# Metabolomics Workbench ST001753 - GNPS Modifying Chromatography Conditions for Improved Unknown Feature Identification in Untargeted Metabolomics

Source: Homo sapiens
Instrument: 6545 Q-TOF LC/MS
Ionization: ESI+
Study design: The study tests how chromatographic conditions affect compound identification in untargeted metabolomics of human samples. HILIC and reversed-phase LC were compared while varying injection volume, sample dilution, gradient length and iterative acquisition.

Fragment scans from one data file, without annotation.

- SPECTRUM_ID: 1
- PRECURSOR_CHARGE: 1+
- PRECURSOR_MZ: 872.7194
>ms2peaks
- (40.962,1)
- (287.140,2)
- (487.341,1)
- (674.766,1)
- (705.819,1)
- (804.562,1)
- (872.718,100)

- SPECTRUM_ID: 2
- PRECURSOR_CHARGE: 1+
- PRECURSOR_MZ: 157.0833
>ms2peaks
- (50.952,11)
- (52.948,34)
- (55.053,3)
- (65.038,22)
- (68.953,5)
- (83.931,16)
- (94.943,11)
- (96.939,100)
- (112.073,19)
- (112.102,3)
- (129.054,5)
- (142.072,2)

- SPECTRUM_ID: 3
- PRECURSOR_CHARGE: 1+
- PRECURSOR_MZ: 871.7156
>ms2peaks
- (226.954,1)
- (263.240,1)
- (328.192,1)
- (590.495,1)
- (837.525,1)
- (871.714,100)

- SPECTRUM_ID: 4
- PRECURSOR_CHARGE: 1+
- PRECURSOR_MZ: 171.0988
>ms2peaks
- (52.948,45)
- (53.947,16)
- (55.017,31)
- (68.934,30)
- (79.952,32)
- (97.065,100)
- (97.937,71)

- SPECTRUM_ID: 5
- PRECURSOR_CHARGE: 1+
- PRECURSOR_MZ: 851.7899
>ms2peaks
- (57.071,3)
- (550.488,2)
- (551.501,24)
- (552.506,49)
- (553.506,3)
- (577.519,44)
- (578.521,100)
- (579.526,6)
- (851.788,34)

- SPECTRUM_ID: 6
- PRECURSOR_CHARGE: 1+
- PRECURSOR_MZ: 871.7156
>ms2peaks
- (226.946,1)
- (577.510,1)
- (871.715,100)

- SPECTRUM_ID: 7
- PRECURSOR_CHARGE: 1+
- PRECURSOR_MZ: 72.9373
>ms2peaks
- (40.425,2)
- (40.514,2)
- (41.039,36)
- (41.169,2)
- (43.018,39)
- (44.050,60)
- (44.467,5)
- (45.033,71)
- (45.052,27)
- (55.053,5)
- (55.935,100)
- (55.957,3)
- (72.937,79)

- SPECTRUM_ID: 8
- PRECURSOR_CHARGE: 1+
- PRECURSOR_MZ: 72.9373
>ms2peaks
- (41.037,9)
- (42.022,13)
- (44.047,2)
- (45.033,76)
- (45.052,18)
- (55.934,24)
- (72.937,100)

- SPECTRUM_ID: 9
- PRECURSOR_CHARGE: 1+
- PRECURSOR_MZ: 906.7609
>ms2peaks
- (74.097,45)
- (74.945,1)
- (221.084,2)
- (226.951,2)
- (430.915,1)
- (566.886,2)
- (577.518,1)
- (605.542,3)
- (622.496,1)
- (623.280,1)
- (627.536,2)
- (634.864,1)
- (650.525,1)
- (661.626,1)
- (748.872,1)
- (839.662,1)
- (906.756,100)

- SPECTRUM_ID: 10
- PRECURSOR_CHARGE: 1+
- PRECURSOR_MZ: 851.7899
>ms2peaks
- (550.493,2)
- (551.502,25)
- (552.505,45)
- (553.509,4)
- (577.517,38)
- (578.521,100)
- (579.526,9)
- (851.787,32)

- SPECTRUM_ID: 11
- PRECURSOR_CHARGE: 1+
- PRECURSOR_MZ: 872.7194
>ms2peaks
- (40.960,1)
- (158.960,1)
- (226.945,2)
- (427.397,1)
- (430.913,1)
- (599.495,2)
- (602.511,1)
- (636.937,1)
- (667.754,1)
- (804.545,2)
- (872.717,100)

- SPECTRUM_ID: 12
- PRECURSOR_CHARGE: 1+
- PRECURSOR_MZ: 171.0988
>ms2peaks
- (43.055,90)
- (52.948,100)
- (57.936,47)
- (68.934,10)
- (73.028,27)
- (93.969,5)
- (94.973,13)
- (96.925,52)
- (96.939,44)
- (97.933,48)
- (114.071,61)
- (114.114,2)

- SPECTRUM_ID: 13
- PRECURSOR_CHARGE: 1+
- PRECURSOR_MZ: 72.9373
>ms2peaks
- (41.039,5)
- (42.033,4)
- (43.018,5)
- (44.050,29)
- (45.034,56)
- (45.052,14)
- (55.934,37)
- (57.034,9)
- (72.937,100)

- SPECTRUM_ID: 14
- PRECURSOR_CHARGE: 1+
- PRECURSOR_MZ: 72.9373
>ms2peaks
- (41.038,13)
- (43.017,28)
- (43.054,8)
- (44.013,16)
- (44.050,11)
- (44.996,10)
- (45.034,68)
- (45.211,6)
- (46.064,3)
- (55.934,90)
- (55.958,7)
- (56.049,18)
- (58.066,15)
- (71.068,5)
- (72.937,100)

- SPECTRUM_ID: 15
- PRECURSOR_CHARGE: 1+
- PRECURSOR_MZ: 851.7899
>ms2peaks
- (549.486,3)
- (550.489,7)
- (551.503,27)
- (552.504,51)
- (553.512,5)
- (577.518,48)
- (578.522,100)
- (579.523,10)
- (851.787,45)

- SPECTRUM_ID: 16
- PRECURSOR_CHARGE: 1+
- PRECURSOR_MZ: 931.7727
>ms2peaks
- (83.086,1)
- (100.113,18)
- (158.956,1)
- (508.856,2)
- (524.846,1)
- (560.511,1)
- (621.480,2)
- (629.551,1)
- (647.831,1)
- (828.991,1)
- (852.649,1)
- (931.769,100)

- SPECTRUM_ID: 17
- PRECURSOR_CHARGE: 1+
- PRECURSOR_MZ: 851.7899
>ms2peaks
- (239.236,3)
- (549.484,4)
- (550.488,5)
- (551.502,31)
- (552.504,56)
- (553.508,5)
- (577.519,48)
- (578.521,100)
- (579.523,9)
- (834.758,2)
- (851.788,33)

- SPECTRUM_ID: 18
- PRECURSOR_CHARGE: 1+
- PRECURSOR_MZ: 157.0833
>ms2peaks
- (41.038,10)
- (50.953,14)
- (51.939,2)
- (52.947,9)
- (55.054,24)
- (56.964,4)
- (68.941,4)
- (73.040,4)
- (83.931,25)
- (96.937,100)
- (96.972,3)
- (97.939,16)
- (100.931,8)

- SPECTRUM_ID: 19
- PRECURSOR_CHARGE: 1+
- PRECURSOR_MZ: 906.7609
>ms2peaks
- (74.097,35)
- (90.975,3)
- (121.103,1)
- (200.947,2)
- (313.235,2)
- (430.851,2)
- (498.839,1)
- (566.878,1)
- (571.825,1)
- (605.538,3)
- (607.561,2)
- (623.502,3)
- (625.516,1)
- (634.803,2)
- (650.500,1)
- (702.801,1)
- (860.750,2)
- (875.780,1)
- (898.037,1)
- (906.758,100)

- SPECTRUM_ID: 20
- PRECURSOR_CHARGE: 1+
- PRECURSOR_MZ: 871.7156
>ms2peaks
- (210.123,1)
- (445.114,1)
- (599.063,2)
- (735.830,1)
- (804.545,1)
- (871.713,100)

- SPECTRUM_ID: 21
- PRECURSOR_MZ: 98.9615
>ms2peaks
- (46.968,22)
- (70.943,28)
- (80.974,100)
- (83.938,9)

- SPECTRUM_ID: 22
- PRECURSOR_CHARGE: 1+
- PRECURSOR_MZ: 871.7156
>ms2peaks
- (60.041,1)
- (68.895,1)
- (151.114,1)
- (228.132,1)
- (312.895,1)
- (339.284,1)
- (358.977,1)
- (404.204,1)
- (469.042,1)
- (690.791,1)
- (707.555,1)
- (790.747,1)
- (804.549,1)
- (871.713,100)

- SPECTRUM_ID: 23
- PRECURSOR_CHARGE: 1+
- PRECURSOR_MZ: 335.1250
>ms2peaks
- (90.974,19)
- (121.098,13)
- (149.022,29)
- (188.912,50)
- (188.964,2)
- (228.984,28)
- (237.141,1)
- (258.987,40)
- (259.018,6)
- (259.062,1)
- (260.947,13)
- (277.144,3)
- (307.030,10)
- (333.174,7)
- (335.124,100)

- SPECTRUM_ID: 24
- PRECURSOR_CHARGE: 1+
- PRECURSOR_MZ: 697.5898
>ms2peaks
- (90.976,3)
- (279.910,1)
- (301.214,1)
- (303.227,1)
- (329.165,1)
- (329.243,18)
- (330.238,2)
- (360.328,1)
- (449.921,1)
- (469.798,1)
- (590.502,1)
- (637.300,1)
- (638.306,1)
- (640.948,1)
- (665.531,1)
- (697.588,100)

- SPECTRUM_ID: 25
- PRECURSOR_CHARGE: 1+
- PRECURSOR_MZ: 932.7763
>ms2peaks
- (100.073,1)
- (100.112,32)
- (100.875,1)
- (101.112,2)
- (158.967,2)
- (210.058,1)
- (524.847,1)
- (540.823,1)
- (557.692,1)
- (592.842,1)
- (602.860,1)
- (626.501,1)
- (660.999,1)
- (676.818,1)
- (826.935,1)
- (911.202,1)
- (932.774,100)

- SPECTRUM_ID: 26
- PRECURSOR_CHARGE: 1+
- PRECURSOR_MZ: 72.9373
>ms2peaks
- (41.038,15)
- (44.049,32)
- (45.033,20)
- (46.065,14)
- (53.652,8)
- (55.935,100)
- (61.009,3)
- (72.937,78)

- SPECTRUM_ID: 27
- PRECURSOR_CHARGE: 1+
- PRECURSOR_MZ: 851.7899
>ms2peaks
- (57.069,3)
- (549.490,5)
- (550.490,6)
- (551.502,32)
- (552.506,65)
- (553.517,2)
- (577.519,35)
- (578.425,2)
- (578.520,100)
- (579.523,8)
- (580.532,4)
- (605.546,3)
- (606.548,5)
- (834.760,4)
- (851.788,38)

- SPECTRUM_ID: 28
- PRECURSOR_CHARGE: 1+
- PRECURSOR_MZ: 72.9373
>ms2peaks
- (41.027,4)
- (42.034,25)
- (43.038,9)
- (45.034,48)
- (55.203,1)
- (55.935,53)
- (70.065,6)
- (72.937,100)

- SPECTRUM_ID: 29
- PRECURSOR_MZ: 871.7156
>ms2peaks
- (226.951,2)
- (372.721,2)
- (453.340,1)
- (531.846,1)
- (538.190,1)
- (583.181,1)
- (724.853,1)
- (804.542,2)
- (805.560,1)
- (840.007,1)
- (853.816,1)
- (871.716,100)

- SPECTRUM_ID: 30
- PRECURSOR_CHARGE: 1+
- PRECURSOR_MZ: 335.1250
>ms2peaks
- (71.084,42)
- (75.045,6)
- (89.056,6)
- (90.976,7)
- (167.105,34)
- (198.875,5)
- (205.021,6)
- (218.131,8)
- (228.898,21)
- (259.126,13)
- (271.150,10)
- (274.280,3)
- (275.126,22)
- (275.157,3)
- (279.064,13)
- (305.050,3)
- (320.009,7)
- (335.123,100)
